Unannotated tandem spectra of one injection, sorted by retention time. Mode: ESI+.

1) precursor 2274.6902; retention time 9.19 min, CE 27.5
strong (>30%): 184.0739
medium (5-30%): 758.5709

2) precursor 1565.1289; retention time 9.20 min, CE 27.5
strong (>30%): 184.0739 146.9823 597.4872 623.5027 721.4796 598.4896 624.5065 747.4963 780.5541
medium (5-30%): 806.5703 807.5749 575.5045 601.5189 722.4838 781.5594 748.5000 198.0899 576.5108 602.5239 465.2370
weak (<5%): 502.3314

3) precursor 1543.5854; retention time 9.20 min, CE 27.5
strong (>30%): 184.0739
medium (5-30%): 185.0774

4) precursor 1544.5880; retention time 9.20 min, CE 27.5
strong (>30%): 184.0739
medium (5-30%): 185.0774

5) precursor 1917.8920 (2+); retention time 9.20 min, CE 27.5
strong (>30%): 780.5540 597.4872 721.4805 781.5575
medium (5-30%): 598.4913 575.5042 722.4822 1538.1201
weak (<5%): 1539.1287 576.5065

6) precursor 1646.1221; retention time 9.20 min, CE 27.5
strong (>30%): 184.0739
medium (5-30%): 185.0776

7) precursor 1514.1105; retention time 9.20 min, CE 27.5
strong (>30%): 184.0741
medium (5-30%): 1349.9926 663.9285 952.0704 610.8074 966.7166 372.2441 642.4171
weak (<5%): 216.3756

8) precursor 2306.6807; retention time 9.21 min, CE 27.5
strong (>30%): 184.0741
medium (5-30%): 198.0898 780.5514 502.3289 597.4877 478.3314 969.6046 721.4854 1429.9910 588.0829 194.2828 190.6411
weak (<5%): 181.6562

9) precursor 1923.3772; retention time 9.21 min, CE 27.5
strong (>30%): 184.0740
medium (5-30%): 597.4866 185.0769 502.3322 146.9817
weak (<5%): 598.4950 198.0891 780.5598

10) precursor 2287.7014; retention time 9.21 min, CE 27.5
strong (>30%): 184.0739
medium (5-30%): 780.5549 597.4866 758.5716 721.4782 1532.0244 1819.2024 446.0651
weak (<5%): 476.2835

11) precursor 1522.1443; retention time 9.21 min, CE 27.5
strong (>30%): 184.0739
medium (5-30%): 185.0775 186.0783 125.0009
weak (<5%): 598.4857

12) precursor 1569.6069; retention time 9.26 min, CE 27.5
strong (>30%): 184.0740
medium (5-30%): 185.0774

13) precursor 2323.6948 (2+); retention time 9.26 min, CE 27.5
strong (>30%): 780.5543 597.4868 721.4808 781.5569 806.5697 623.5020
medium (5-30%): 747.4958 722.4837 807.5737 598.4919 624.5071 748.4975 575.5072 782.5604 1565.1342 601.5228 1564.1172 576.5087
weak (<5%): 772.5891

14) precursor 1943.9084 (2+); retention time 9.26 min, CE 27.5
strong (>30%): 780.5546 597.4874 806.5696 721.4805 623.5031 747.4963 781.5561
medium (5-30%): 807.5739 598.4910 722.4842 575.5052 624.5092 748.5032 601.5206 1564.1331
weak (<5%): 1565.1366 576.5125

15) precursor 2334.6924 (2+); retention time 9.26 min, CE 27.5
strong (>30%): 780.5536 806.5696 597.4875 623.5034 721.4807 747.4973 781.5578
medium (5-30%): 807.5732 624.5065 722.4827 748.4976 598.4903 601.5209 575.5049 1564.1272 1565.1398 772.5901
weak (<5%): 808.5820 1539.1365 782.5649 758.5757

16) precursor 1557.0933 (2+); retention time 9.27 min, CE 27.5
strong (>30%): 502.3304 1177.8214 1557.1074 478.3317 1178.3329
medium (5-30%): 503.3342 575.5072 504.3488 806.5758 1177.3214 1164.8188 597.4902 772.5931 623.5033 680.2474 780.5516 813.4933 479.3334 784.5869 747.4994 1165.3165 505.3509

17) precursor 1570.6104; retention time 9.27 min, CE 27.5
strong (>30%): 184.0740
medium (5-30%): 185.0774

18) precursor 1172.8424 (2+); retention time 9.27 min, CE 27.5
strong (>30%): 597.4875 780.5549 721.4809 623.5038 806.5690 747.4956 598.4926
medium (5-30%): 575.5059 781.5565 722.4811 807.5723 624.5082 601.5206 748.4918 576.5112 465.2406 198.0892

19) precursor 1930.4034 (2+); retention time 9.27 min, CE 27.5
strong (>30%): 780.5546 597.4886 721.4805
medium (5-30%): 806.5699 623.5036 575.5060 781.5568 747.4918 598.4910 722.4822 807.5758 624.5059
weak (<5%): 721.6006 502.3340

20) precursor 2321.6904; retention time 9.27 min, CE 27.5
strong (>30%): 184.0739 597.4871 780.5518 721.4761 623.4987 806.5688
medium (5-30%): 747.4954 198.0891 575.5060 601.5233 1871.6658 781.5648 748.4933 1541.7977 598.4967 819.2911 502.3286 576.5117 234.3079 264.2727 185.3937

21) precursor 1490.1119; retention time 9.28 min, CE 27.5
strong (>30%): 184.0739

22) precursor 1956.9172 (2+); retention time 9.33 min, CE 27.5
strong (>30%): 806.5696 623.5031 780.5529 747.4956 597.4866 721.4805
medium (5-30%): 807.5729 781.5577 624.5068 601.5211 748.5009 598.4918 722.4855 575.5055 1565.1273 782.5601 602.5265
weak (<5%): 808.5875 465.2399 784.5964

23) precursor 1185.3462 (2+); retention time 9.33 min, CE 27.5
strong (>30%): 623.5031 806.5695 747.4938 597.4877 780.5540
medium (5-30%): 721.4820 601.5214 624.5081 748.4986 807.5698 598.4882 781.5586 575.5045 722.4883
weak (<5%): 465.2403 198.0897 602.5264 798.6032

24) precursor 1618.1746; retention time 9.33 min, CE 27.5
strong (>30%): 184.0739
weak (<5%): 597.4839 146.9816

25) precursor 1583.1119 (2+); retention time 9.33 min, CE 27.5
strong (>30%): 502.3315 1583.1261 1190.8367 504.3481 623.5004
medium (5-30%): 601.5237 806.5759 1191.3369 1190.3353 503.3362 807.5728 624.5126 838.5062 780.5509 478.3307 747.4998 505.3480 1203.8566 781.5709 602.5257 784.5964 3063.4968

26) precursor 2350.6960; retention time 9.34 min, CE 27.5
strong (>30%): 623.5027 184.0739 597.4874 806.5685 747.4960 624.5065 748.4955 780.5516
medium (5-30%): 781.5544 807.5656 601.5234 721.4781 198.0891 598.4899 808.5792 722.4878 575.5060 625.5135 602.5270 465.2407 749.5077 576.5101

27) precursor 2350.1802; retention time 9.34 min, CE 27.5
strong (>30%): 623.5032 184.0739 806.5729 597.4869 747.4963 807.5724 624.5076 780.5498 748.5015 721.4803
medium (5-30%): 781.5606 601.5223 598.4894 198.0900 722.4880 575.5082 602.5223 625.5073 782.5587 808.5734 621.4917 576.5099

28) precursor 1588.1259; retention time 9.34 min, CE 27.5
strong (>30%): 184.0741 146.9825 623.4999 597.4794 621.4931 747.4955 647.4987 601.5218 771.4965 806.5645
medium (5-30%): 1540.9368 721.4822 780.5589 1317.0004 650.2124 817.1843 695.4326 650.6676 146.9915 300.3756 188.0920 177.4729

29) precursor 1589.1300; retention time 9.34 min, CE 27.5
strong (>30%): 623.5057 146.9820 184.0741 597.4950 806.5710 647.5089 747.5005 621.4908
medium (5-30%): 721.4838 624.5124 622.4942 601.5233 507.4819 198.0896 987.3733 648.5107 507.5529 598.4978 343.6764 406.6491 183.0053 250.3707

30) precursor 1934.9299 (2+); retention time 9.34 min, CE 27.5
strong (>30%): 780.5567 758.5707 597.4881 623.5046 781.5638 784.5840 721.4797 806.5710 747.4996 722.4883
medium (5-30%): 785.5941 575.5102 807.5724 759.5740 598.4911 624.5060 1319.6664 1542.1648 2115.0112 1543.1646 779.9102 738.0580

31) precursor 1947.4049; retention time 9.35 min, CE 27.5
strong (>30%): 184.0739
medium (5-30%): 146.9821 623.5024 597.4885 806.5717 721.4810 624.5057 747.4940 598.4896 780.5430 784.5905 781.5590
weak (<5%): 575.5073 601.5233 198.0889

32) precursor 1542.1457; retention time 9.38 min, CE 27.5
strong (>30%): 184.0739

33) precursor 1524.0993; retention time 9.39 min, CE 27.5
strong (>30%): 184.0739

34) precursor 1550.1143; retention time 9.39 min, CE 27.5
strong (>30%): 184.0739
weak (<5%): 784.5865

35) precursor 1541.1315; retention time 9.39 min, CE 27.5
strong (>30%): 184.0739

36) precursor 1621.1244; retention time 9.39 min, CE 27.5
strong (>30%): 184.0739
medium (5-30%): 185.0774

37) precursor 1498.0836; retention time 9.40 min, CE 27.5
strong (>30%): 184.0739

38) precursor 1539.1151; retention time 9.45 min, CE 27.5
strong (>30%): 184.0739
medium (5-30%): 185.0774 597.4882
weak (<5%): 146.9822

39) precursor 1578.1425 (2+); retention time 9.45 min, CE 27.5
strong (>30%): 623.5071 597.4872 806.5713 747.5007 780.5557 647.5047 721.4819 624.5091 648.5114 781.5613 2492.0273 807.5794 2799.7698 775.6006 2933.8657 722.4854
medium (5-30%): 2565.0457 771.4943 776.6068 601.5227 830.5649 598.4948

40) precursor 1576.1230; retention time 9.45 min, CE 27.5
strong (>30%): 184.0740
medium (5-30%): 146.9822 623.4973 597.4854
weak (<5%): 198.0897 624.5105 507.6333 771.4971 647.5009

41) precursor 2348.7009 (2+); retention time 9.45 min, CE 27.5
strong (>30%): 806.5715 780.5513 623.5043 597.4893 775.5979 747.4993 807.5726 781.5649 721.4854 592.5320 598.4871 716.5221 647.5048 830.5765 776.6034
medium (5-30%): 771.4943 624.5098 2557.9077 3392.2688 2838.6738 1742.5684 723.4744

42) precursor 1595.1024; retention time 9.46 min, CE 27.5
strong (>30%): 184.0739
medium (5-30%): 185.0775

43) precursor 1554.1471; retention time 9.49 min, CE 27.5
strong (>30%): 184.0738
weak (<5%): 185.0769

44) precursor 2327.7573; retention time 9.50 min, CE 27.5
strong (>30%): 184.0739
medium (5-30%): 592.5327 775.5996 623.5030 716.5294 806.5723 647.5042 747.4955 593.5432 198.0897 776.6100 570.5505 780.5569 1315.7642 717.5236 597.4841 648.5118 1452.6591 490.7912 581.7336 366.1832
weak (<5%): 385.6843

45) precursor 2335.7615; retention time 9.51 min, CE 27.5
strong (>30%): 184.0739
medium (5-30%): 775.6024 716.5210 647.5091 592.5318 198.0898 623.5072 830.5682 925.9929 820.5128 616.3492 806.5826 747.4936 185.0782
weak (<5%): 600.0007

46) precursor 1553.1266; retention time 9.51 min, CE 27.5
strong (>30%): 184.0739
medium (5-30%): 185.0771 146.9817 393.2256 857.2264 766.1470
weak (<5%): 496.7808 468.4340 421.9600 507.4679 124.9998 607.0739 406.4995 341.1433

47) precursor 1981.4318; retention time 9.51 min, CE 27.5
strong (>30%): 184.0738
medium (5-30%): 623.5039 647.5020 146.9821 747.5067 624.5076 648.5103 806.5735 771.5020 198.0892 592.5309 807.5790 185.0769 625.5131
weak (<5%): 748.5043 772.5019 601.5260 808.5939

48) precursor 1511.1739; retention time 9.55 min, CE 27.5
strong (>30%): 184.0740

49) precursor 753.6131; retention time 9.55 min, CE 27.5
strong (>30%): 184.0740
weak (<5%): 86.0967

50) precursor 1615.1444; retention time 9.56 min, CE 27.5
strong (>30%): 184.0740 647.5055
medium (5-30%): 623.5043 146.9823 648.5055 624.5110 807.5798 771.4901 806.5684 747.4982 772.5015 748.5016 198.0896 830.5674
weak (<5%): 831.5806 893.6523

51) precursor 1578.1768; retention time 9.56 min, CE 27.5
strong (>30%): 184.0739
medium (5-30%): 185.0775

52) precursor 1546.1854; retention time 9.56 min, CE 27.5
strong (>30%): 184.0739
medium (5-30%): 185.0775

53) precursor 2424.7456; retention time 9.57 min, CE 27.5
strong (>30%): 184.0740
medium (5-30%): 507.5229 784.5915 1456.9783 753.6190
weak (<5%): 1973.0078

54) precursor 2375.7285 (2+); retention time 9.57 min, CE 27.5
strong (>30%): 1531.5431 815.8277 538.1077 585.5201

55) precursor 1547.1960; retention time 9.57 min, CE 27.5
strong (>30%): 184.0739
medium (5-30%): 185.0766
weak (<5%): 186.0781 125.0001 1311.6447

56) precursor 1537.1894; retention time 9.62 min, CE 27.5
strong (>30%): 184.0740

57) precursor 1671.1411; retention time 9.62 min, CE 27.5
strong (>30%): 184.0740
weak (<5%): 185.0774

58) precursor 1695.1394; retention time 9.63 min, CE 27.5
strong (>30%): 184.0739

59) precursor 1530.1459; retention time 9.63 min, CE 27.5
strong (>30%): 184.0739

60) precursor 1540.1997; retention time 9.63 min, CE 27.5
strong (>30%): 184.0740
medium (5-30%): 185.0775
weak (<5%): 186.0784

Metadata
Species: Mus musculus
MS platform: Thermo Q Exactive Orbitrap
Study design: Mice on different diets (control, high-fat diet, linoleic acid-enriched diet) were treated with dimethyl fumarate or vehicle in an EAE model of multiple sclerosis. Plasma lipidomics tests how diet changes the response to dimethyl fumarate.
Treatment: vehicle
Medium: linoleic acid-enriched diet
Material: blood plasma
This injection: chromatography: Reversed phase; Thermo Acclaim C30 (150 x 2.1mm,3um); diet: LA
Project: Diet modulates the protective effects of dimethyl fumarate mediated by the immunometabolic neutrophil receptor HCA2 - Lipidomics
